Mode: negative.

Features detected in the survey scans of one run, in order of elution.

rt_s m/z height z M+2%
1135 391.777 6.1e0 - -
1135 395.810 4.1e0 - -
1136 100.941 1.0e1 - -
1137 146.935 2.1e1 - -
1137 185.886 2.0e0 - -
1138 229.016 4.7e0 - -
1138 117.931 3.0e0 - -
1138 176.847 3.0e0 - -
1138 362.826 2.0e0 - -
1138 162.892 2.2e1 - -
1138 218.862 1.5e1 - -
1138 129.876 6.1e0 - -
1139 146.892 5.1e0 - -
1139 173.867 2.3e1 - -
1139 162.980 1.9e1 - -
1139 134.988 1.3e1 - -
1139 156.894 1.0e1 - -
1139 164.890 8.6e0 - -
1140 336.864 7.1e0 - -
1140 190.923 2.7e1 - -
1141 218.870 1.0e1 - -
1141 101.938 7.1e0 - -
1142 145.929 1.4e1 - -
1142 152.893 1.2e1 - -
1143 163.925 3.0e0 - -
1143 159.891 1.1e1 - -
1144 134.985 1.5e1 - -
1144 115.920 5.1e0 - -
1144 430.813 3.0e0 - -
1144 541.741 2.0e0 - -
1145 160.893 1.2e1 - -
1145 262.851 1.1e1 - -
1145 103.951 5.1e0 - -
1145 177.863 4.8e0 - -
1145 364.790 4.1e0 - -
1146 101.941 4.1e0 - -
1146 271.866 3.0e0 - -
1146 183.012 2.5e1 - -
1146 140.893 4.1e0 - -
1147 136.910 5.1e0 - -
1147 323.838 2.0e0 - -
1147 148.900 3.0e0 - -
1148 162.893 1.7e1 - -
1148 174.878 9.6e0 - -
1148 136.862 4.1e0 - -
1148 104.926 3.0e0 - -
1149 172.859 5.1e0 - -
1149 101.935 7.1e0 - -
1150 427.783 2.0e0 - -
1151 151.922 6.1e0 - -
1151 134.858 3.0e0 - -
1152 190.924 2.0e1 - -
1152 103.919 1.4e1 - -
1152 422.764 2.0e0 - -
1152 262.853 1.4e1 - -
1153 184.021 3.0e0 - -
1153 358.801 2.0e0 - -
1153 351.820 2.0e0 - -
1153 206.972 2.3e1 - -
1153 146.891 6.1e0 - -
1154 145.928 1.0e1 - -
1154 160.888 8.1e0 - -
1154 322.834 3.0e0 - -
1154 180.833 3.0e0 - -
1154 116.924 1.3e1 - -
1154 347.804 3.0e0 - -
1154 512.715 2.0e0 - -
1155 118.993 1.1e1 - -
1155 165.902 5.1e0 - -
1156 159.895 8.1e0 - -
1157 174.874 1.2e1 - -
1157 469.772 7.1e0 - -
1157 125.872 2.0e0 - -
1158 183.010 1.7e1 - -
1158 101.937 7.1e0 - -
1158 340.836 3.0e0 - -
1158 401.789 2.0e0 - -
1162 134.984 1.4e1 - -
1162 145.928 8.1e0 - -
1162 250.851 3.0e0 - -
1163 173.868 1.4e1 - -
1163 262.852 1.2e1 - -
1164 174.877 1.2e1 - -
1164 186.882 3.2e0 - -
1164 714.606 3.0e0 - -
1165 183.014 1.8e1 - -
1165 178.976 1.2e1 - -
1165 160.887 8.1e0 - -
1165 210.960 3.0e0 - -
1165 129.887 3.0e0 - -
1165 218.869 1.1e1 - -
1166 156.890 1.0e1 - -
1166 620.007 7.1e0 - -
1166 161.897 7.1e0 - -
